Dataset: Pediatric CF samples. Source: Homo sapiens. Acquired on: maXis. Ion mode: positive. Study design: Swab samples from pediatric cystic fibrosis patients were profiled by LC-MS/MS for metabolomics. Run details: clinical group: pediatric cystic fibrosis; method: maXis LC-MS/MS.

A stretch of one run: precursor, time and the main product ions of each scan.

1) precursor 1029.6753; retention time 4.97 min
699.434,100 700.437,39 387.205,15 701.440,9 369.193,8 388.208,3 702.445,2 697.422,2 703.430,1 370.195,1 389.215,1

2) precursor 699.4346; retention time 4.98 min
387.205,100 369.194,82 388.204,22 370.197,17 699.434,17 353.229,12 367.211,7 366.139,7 365.134,6 247.084,5 371.198,5 354.231,4 389.207,3 368.204,3 367.144,3 287.115,2 229.073,2 385.191,2 351.180,2 387.262,2 269.104,2 372.224,2 164.088,2 369.449,1 251.098,1 391.195,1 243.090,1 387.291,1 365.183,1 405.221,1 365.237,1 234.118,1

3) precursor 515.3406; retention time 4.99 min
369.193,100 387.203,88 277.214,17 370.198,17 388.212,14 247.087,9 173.116,9 123.116,9 295.230,9 351.180,7 271.157,7 99.080,6 332.205,5 391.197,5 371.226,5 367.177,5 261.106,4 179.143,4 278.219,4 262.147,3 195.137,3 389.200,3 385.185,3 125.097,3 270.148,3 296.229,3 383.172,3 276.086,3 211.129,3 152.113,3 105.034,3 229.073,2 350.221,2 335.209,2 287.118,2 155.103,2

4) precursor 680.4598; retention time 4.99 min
353.228,100 365.135,20 351.212,10 354.232,10 337.104,9 173.116,8 295.225,6 371.226,4 366.138,4 213.148,4 277.215,3 350.219,3 387.206,3 369.194,2 348.274,2 189.111,2 349.198,2 338.107,2 352.214,2 350.720,1 155.106,1 347.184,1 296.232,1 341.215,1

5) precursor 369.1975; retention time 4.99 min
353.217,100 231.106,93 351.180,47 335.206,47 369.194,42 229.072,41 241.091,32 213.096,29 247.083,28 317.196,27 271.134,27 333.190,26 269.103,23 241.122,19 354.214,18 242.095,18 255.090,18 217.070,16 243.150,16 287.121,15 251.092,15 245.124,14 207.120,14 235.086,13 261.156,13 352.186,13 219.102,12 233.114,12 243.103,12 193.113,12 195.082,12 197.103,12 232.108,12 165.067,11 211.063,11 300.183,11

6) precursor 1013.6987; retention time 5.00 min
683.458,100 684.457,66 353.226,29 371.227,22 685.452,18 699.436,14 354.230,10 350.220,10 372.232,9 686.463,8 681.439,8 295.224,8 515.339,7 173.118,6 700.434,5 213.144,4 682.468,4 371.282,4 373.222,4 350.724,3 355.231,3 351.200,3 348.198,3 743.408,3 417.158,3 341.229,3 341.714,2 195.138,2 683.379,2 169.096,2 396.226,2 680.210,2 624.344,2 427.749,2 823.220,2 326.183,2

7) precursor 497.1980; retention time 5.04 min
261.108,100 437.175,21 377.157,13 259.093,11 497.194,10 262.112,10 317.136,8 175.112,8 131.082,7 117.070,7 133.103,6 149.057,6 147.115,5 257.117,5 294.168,4 157.103,4 296.115,4 451.045,4 355.125,4 133.135,4 288.201,4 366.139,4 221.117,4 318.142,4 140.078,4 258.168,4 163.073,3 253.159,3 368.198,3 238.026,3 378.159,3 209.027,3 243.108,3 366.005,3 400.131,3 262.257,3

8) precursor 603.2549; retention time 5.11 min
365.134,100 259.092,21 366.139,19 261.107,18 262.113,4 260.096,4 367.149,3 337.100,2 301.125,2 365.207,2 187.117,2 376.961,2 207.049,2 257.135,2 461.017,2 573.291,2 243.091,1 367.209,1 363.181,1 211.031,1 275.095,1 377.082,1 319.066,1 221.116,1 165.056,1 457.160,1 375.164,1 505.148,1 439.163,1 224.110,1 243.062,1 384.126,1 367.400,1 181.081,1 253.180,1 547.328,1

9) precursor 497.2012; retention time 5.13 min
261.109,100 259.093,69 437.176,16 235.131,12 260.098,12 377.160,12 497.201,10 257.113,6 157.099,6 337.104,5 262.111,5 139.070,5 175.102,4 427.270,4 477.210,4 133.081,4 285.064,4 399.115,4 223.129,4 258.077,4 335.177,4 223.040,3 263.165,3 176.123,3 335.212,3 231.081,3 391.162,3 133.103,3 232.106,3 238.032,3 149.058,3 365.146,3 235.091,3 203.131,3 285.034,3 456.184,3

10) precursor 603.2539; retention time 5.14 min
365.135,100 366.136,26 261.110,25 259.095,9 337.102,7 262.111,6 367.142,3 243.097,3 367.176,3 145.031,2 347.177,2 137.071,2 365.217,2 332.780,2 291.158,2 260.083,2 368.177,2 387.182,2 139.073,2 157.084,2 357.103,2 261.070,1 337.322,1 338.207,1 550.306,1 293.168,1 310.149,1 369.162,1 399.962,1 572.674,1 437.207,1 153.090,1 560.980,1 406.106,1 507.449,1 269.188,1

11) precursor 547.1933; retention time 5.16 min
337.102,100 233.079,24 338.106,21 335.175,3 234.073,3 339.119,3 159.114,2 181.104,2 261.106,2 467.200,2 255.120,2 337.039,2 358.157,2 365.145,2 251.167,2 403.227,2 168.940,2 279.236,2 215.059,1 325.167,1 359.184,1 491.941,1 321.256,1 242.174,1 207.061,1 207.145,1 277.172,1 545.360,1 295.112,1 303.096,1 149.060,1 336.092,1 544.323,1 204.102,1 309.167,1 449.162,1

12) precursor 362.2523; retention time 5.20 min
105.034,100 163.076,47 164.079,17 125.098,12 106.036,10 107.084,7 122.031,6 165.086,6 263.046,5 285.097,5 157.098,5 351.189,5 151.113,5 162.124,5 177.087,5 81.034,5 267.057,5 193.118,5 197.054,5 177.040,4 182.093,4 93.070,4 231.101,4 97.066,4 197.016,4 266.177,4 105.078,4 147.118,4 233.074,4 215.157,4 284.190,4 147.081,3 264.213,3 213.112,3 180.108,3 245.216,3

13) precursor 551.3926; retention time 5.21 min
551.386,100 337.101,50 338.108,47 549.370,35 285.103,15 351.210,13 353.227,12 163.080,12 347.260,10 233.081,9 277.204,9 287.106,9 225.093,8 267.156,8 86.097,8 185.076,8 251.128,8 281.173,8 149.048,8 311.229,8 262.126,8 295.021,7 386.211,7 339.118,7 373.197,7 147.115,7 351.184,7 286.102,7 355.160,7 275.111,7 387.202,7 229.121,7 125.019,6 280.102,6 119.088,6 535.261,6

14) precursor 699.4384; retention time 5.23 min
387.204,100 353.228,57 367.207,32 369.196,24 699.432,23 388.207,13 354.234,12 697.417,9 366.135,7 247.086,7 405.214,6 368.212,6 281.133,5 370.216,4 385.184,4 351.215,4 365.135,4 389.208,3 373.196,3 371.224,3 355.236,3 367.144,3 211.062,2 375.209,2 391.193,2 209.114,2 285.098,2 282.142,2 351.179,2 163.074,2 406.217,2 229.080,1 369.288,1 233.108,1 333.174,1 239.124,1

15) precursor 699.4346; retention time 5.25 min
387.205,100 353.228,44 369.194,28 367.209,22 699.433,21 388.209,14 354.228,13 247.084,10 405.212,8 370.198,6 697.424,6 385.185,5 365.135,5 373.190,5 351.210,5 351.190,5 368.213,4 355.230,4 366.137,4 211.061,3 372.230,3 285.100,2 389.205,2 352.218,2 366.185,2 371.226,2 384.165,2 335.212,2 141.092,2 281.139,2 371.191,1 163.067,1 287.039,1 166.055,1 409.201,1 123.081,1

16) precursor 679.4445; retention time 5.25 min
353.228,100 365.134,67 351.213,37 337.104,35 366.138,15 349.197,13 173.117,11 354.231,10 338.106,9 352.218,7 371.229,4 350.212,3 387.211,3 311.220,2 367.141,2 155.107,2 367.207,2 277.216,2 295.225,1 369.196,1 293.207,1 385.188,1 350.727,1

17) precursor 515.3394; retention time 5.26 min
387.205,100 369.185,32 388.210,22 353.222,16 385.183,14 333.152,12 123.116,11 367.180,11 405.210,9 211.132,9 201.071,9 371.195,9 370.204,9 352.175,9 281.169,8 173.120,8 245.064,8 139.115,8 109.105,8 109.144,7 352.250,7 406.210,7 350.221,7 143.109,7 382.100,7 173.071,7 341.213,7 229.072,7 271.152,7 147.080,7 262.153,6 227.158,6 317.185,6 105.033,6 260.102,6 261.103,6

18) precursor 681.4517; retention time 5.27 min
353.229,100 365.135,93 351.213,67 337.103,45 354.230,19 366.138,18 352.217,13 338.107,12 371.225,9 349.197,5 269.122,5 387.204,4 369.198,4 355.231,3 367.143,3 231.108,3 285.097,3 339.114,2 365.186,2 445.234,2 373.227,2 372.232,1 385.188,1 335.206,1 211.131,1 388.210,1 293.215,1

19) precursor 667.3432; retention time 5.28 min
337.104,100 353.228,41 351.211,27 338.106,20 354.233,10 371.230,7 269.125,6 387.200,5 352.216,4 336.221,3 367.189,3 365.135,3 270.122,3 159.121,3 395.077,2 149.120,2 325.204,2 319.192,2 337.190,2 488.989,2 332.102,2 337.163,2 252.111,2 100.022,2 353.081,2 235.140,2 233.113,2 439.266,2 367.150,2 403.054,2 348.203,2 524.161,2 271.110,2 303.111,2 551.250,2 121.098,2

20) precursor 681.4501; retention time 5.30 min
353.227,100 365.135,97 351.212,53 337.103,46 366.139,30 354.231,19 352.216,15 371.226,13 338.105,11 387.204,6 369.203,5 372.231,4 349.201,4 367.142,4 231.109,3 355.237,3 247.083,3 373.229,3 370.208,3 232.106,2 367.181,2 243.101,2 269.120,1 388.209,1 335.203,1 149.096,1 565.228,1 365.196,1 277.216,1 371.118,1

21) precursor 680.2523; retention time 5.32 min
365.134,100 337.103,52 353.227,18 366.139,16 351.213,11 338.107,11 367.139,4 354.228,2 352.216,2 349.196,2 387.208,2 247.084,2 367.186,1 369.202,1 243.101,1 173.113,1 363.176,1 337.165,1

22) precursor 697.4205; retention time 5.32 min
387.204,100 353.229,55 369.194,42 367.207,42 247.088,35 365.136,31 351.217,25 367.174,23 385.188,20 337.105,20 207.098,19 352.224,18 367.109,17 285.100,16 239.129,14 381.103,13 351.186,13 211.067,12 365.189,12 353.151,11 368.197,10 354.227,10 577.858,10 255.089,10 388.211,10 672.148,10 305.985,9 295.185,9 697.420,9 308.140,9 695.388,9 184.084,9 279.107,9 97.994,9 366.143,9 152.996,9

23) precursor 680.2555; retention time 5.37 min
365.135,100 337.103,51 366.139,21 338.107,9 351.212,8 353.227,4 367.140,4 367.118,4 369.210,3 352.221,2 339.111,2 367.203,1 363.244,1 368.124,1 365.252,1 354.231,1

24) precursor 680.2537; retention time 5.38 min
365.133,100 337.103,48 366.137,20 338.108,12 353.228,9 367.141,5 351.215,4 365.091,3 354.223,2 243.097,1 339.109,1 386.194,1 352.211,1 365.229,1 385.186,1

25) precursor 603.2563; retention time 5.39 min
365.136,100 261.109,31 366.135,27 337.103,5 367.208,4 263.168,3 337.191,3 367.136,3 414.149,3 262.113,3 410.871,3 399.128,3 367.175,3 183.121,3 399.994,3 370.161,3 367.118,2 458.088,2 213.095,2 198.094,2 325.116,2 243.143,2 293.209,2 233.079,2 137.061,2 583.108,2 353.113,2 142.938,2 315.142,2 355.116,2 125.094,2 541.241,2 141.074,2 347.981,2 262.149,2 319.194,2

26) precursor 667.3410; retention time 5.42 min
353.227,100 337.104,44 354.230,22 387.205,14 338.106,10 335.216,6 371.230,5 373.229,5 355.232,5 372.228,4 351.209,4 365.141,4 369.187,3 351.181,3 336.219,3 233.100,2 277.209,2 223.984,2 388.206,2 382.204,2 370.204,2 338.183,2 227.143,2 261.107,2 81.065,2 191.073,2 339.218,2 665.274,2 131.088,2 355.284,2 183.117,2 150.127,2 321.201,2 191.111,2 243.135,2 111.108,2

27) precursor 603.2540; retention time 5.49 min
365.137,100 261.108,34 366.138,34 262.109,6 367.141,6 169.099,5 143.085,4 182.098,3 373.076,3 309.167,3 283.125,3 351.200,3 303.162,3 277.096,3 337.097,3 509.138,3 163.042,3 229.051,3 243.100,3 287.126,3 165.089,2 368.244,2 493.150,2 223.099,2 388.187,2 245.118,2 412.161,2 227.144,2 289.139,2 209.159,2 277.184,2 335.195,2 147.039,2 347.109,2 353.243,2 365.267,2

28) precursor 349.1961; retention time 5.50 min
121.028,100 165.055,72 149.060,50 105.034,37 109.103,17 81.073,11 221.124,10 132.981,10 309.059,10 201.083,9 247.136,8 261.218,8 283.136,8 180.005,8 201.041,8 203.102,8 114.097,8 215.055,7 123.094,7 110.999,7 199.087,7 251.115,7 164.038,7 137.026,7 171.049,7 160.081,7 206.078,7 227.024,6 231.011,6 259.127,6 189.124,6 230.140,6 349.193,6 249.892,6 119.013,6 215.019,6

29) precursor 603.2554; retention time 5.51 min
365.135,100 261.109,46 366.143,24 169.101,7 123.041,6 291.150,6 243.100,4 227.137,4 435.151,4 337.102,4 551.236,3 173.104,3 351.179,3 585.174,3 84.073,3 255.089,3 295.230,3 546.263,3 276.201,3 404.214,3 156.990,3 262.158,3 403.201,3 190.950,3 115.056,3 409.063,3 291.197,3 335.210,3 121.065,3 211.129,3 143.095,3 199.018,3 275.143,3 571.271,3 427.201,3 309.108,2

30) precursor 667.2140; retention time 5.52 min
353.098,100 337.103,43 354.102,16 338.107,8 609.252,5 355.102,3 227.142,2 549.229,2 489.208,2 335.214,1 287.168,1 353.229,1 185.132,1 169.101,1 339.108,1

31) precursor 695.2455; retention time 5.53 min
353.099,100 365.135,95 366.138,18 354.102,15 337.102,12 367.130,3 367.200,3 365.090,3 385.190,2 353.225,2 387.202,2 187.123,2 383.166,2 199.109,2 693.355,2 462.674,2 101.061,2 351.188,2 152.112,2 369.068,2 163.079,2 167.111,2 371.179,2 551.370,2 384.155,1 145.111,1 350.154,1 365.294,1 626.310,1 483.208,1 368.183,1 197.160,1 463.257,1 167.066,1 357.111,1 380.150,1

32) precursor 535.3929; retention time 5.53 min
535.396,100 533.378,11 337.100,6 261.122,6 325.196,5 207.135,4 297.085,3 221.068,3 161.095,3 269.190,3 365.134,3 484.757,3 299.177,3 275.104,3 378.295,3 436.073,3 336.002,3 354.211,3 265.078,3 299.230,3 149.094,3 254.024,2 280.192,2 211.145,2 163.078,2 407.226,2 119.083,2 372.157,2 131.082,2 533.222,2 221.131,2 175.141,2 332.181,2 237.142,2 336.138,2 355.203,2

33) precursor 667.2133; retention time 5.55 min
353.098,100 337.103,49 354.104,17 609.252,12 338.105,11 549.229,8 227.143,8 610.258,5 355.103,5 351.183,4 489.208,4 228.146,3 169.098,3 287.158,3 429.188,3 143.086,3 365.136,2 133.067,2 490.208,2 369.169,2 185.131,2 131.087,2 550.239,2 611.256,1 545.299,1 271.091,1 629.295,1 155.086,1 347.186,1 464.178,1 353.324,1

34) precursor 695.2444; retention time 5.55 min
365.135,100 353.099,67 366.134,22 337.100,14 354.097,12 353.196,5 367.146,5 381.108,5 381.138,5 355.247,4 379.255,4 677.342,4 595.632,4 363.215,4 353.232,4 363.184,4 454.305,3 253.073,3 180.893,3 385.190,3 123.048,3 306.196,3 245.068,3 335.128,3 549.135,3 167.072,3 275.021,3 371.208,3 477.136,3 692.214,3 195.107,3 341.166,3 382.229,3 357.200,3 381.255,3 649.230,3

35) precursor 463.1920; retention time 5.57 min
463.193,100 347.101,20 348.145,7 175.094,7 233.081,7 303.126,7 348.107,7 149.116,7 255.100,7 321.019,7 383.251,7 340.181,6 393.229,6 271.108,6 149.065,6 253.122,6 280.166,6 315.056,6 163.142,6 227.115,6 385.100,6 285.077,6 351.177,6 275.000,5 125.099,5 109.103,5 133.104,5 151.059,5 211.144,5 215.067,5 372.150,5 457.318,5 259.951,5 275.201,5 371.239,5 318.225,5

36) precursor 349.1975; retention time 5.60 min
121.030,100 149.059,81 165.053,71 105.034,28 106.037,13 150.063,13 166.055,12 199.048,10 257.108,9 332.255,9 181.030,8 121.065,8 148.003,7 153.050,6 296.943,6 131.996,6 137.080,6 223.064,6 276.947,6 160.992,6 232.019,6 215.013,5 267.095,5 100.085,5 123.069,5 296.139,5 192.067,5 225.098,5 297.161,5 317.155,5 241.054,5 195.061,4 133.958,4

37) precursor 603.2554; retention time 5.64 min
365.134,100 261.107,39 366.137,27 337.101,11 262.112,8 408.345,6 354.100,6 289.144,6 369.032,4 603.253,4 151.040,4 291.162,4 367.146,4 589.254,4 261.001,4 273.150,4 288.132,4 355.196,4 343.229,3 224.084,3 359.144,3 601.384,3 422.185,3 407.115,3 215.058,3 149.063,3 444.157,3 297.145,3 277.166,3 105.034,3 338.102,3 211.073,3 221.119,3 260.897,3 373.243,3 399.155,3

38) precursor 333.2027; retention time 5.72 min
149.059,100 105.034,72 150.064,12 106.034,4 149.127,3 135.119,2 148.983,2 107.083,2 95.086,2 130.999,2 117.001,2 237.056,2 197.032,2 133.102,1 105.064,1 208.054,1 81.072,1 219.088,1 219.057,1 331.180,1 95.048,1 126.100,1 186.909,1 77.040,1 105.094,1 185.033,1 167.070,1 121.100,1 175.013,1 93.071,1 147.016,1 261.218,1 279.245,1 255.109,1 265.127,1 147.035,1

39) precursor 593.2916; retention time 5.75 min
277.177,100 337.103,51 591.402,40 365.144,20 278.180,15 261.110,11 349.165,11 558.283,10 338.099,10 275.140,10 421.254,9 396.206,9 540.256,9 385.183,9 308.134,9 310.110,9 351.196,9 367.191,9 277.096,9 323.201,8 459.262,8 335.188,8 235.079,8 386.154,8 261.137,8 119.091,8 248.090,8 281.165,7 412.136,7 495.296,7 131.049,7 262.136,7 147.045,7 219.069,7 332.098,7 143.110,7

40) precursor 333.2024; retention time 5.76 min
149.059,100 105.033,67 150.063,12 106.036,8 217.071,2 83.052,2 105.072,2 77.043,2 151.067,2 160.993,2 265.106,2 79.053,2 119.085,2 283.131,2 198.910,2 205.050,2 257.114,2 215.037,2 147.033,2 295.069,2 331.209,2 203.029,1 271.114,1 178.010,1 225.132,1 173.122,1 216.027,1 317.032,1 230.115,1 219.103,1 107.040,1 150.095,1 160.976,1 158.039,1 295.192,1 151.108,1
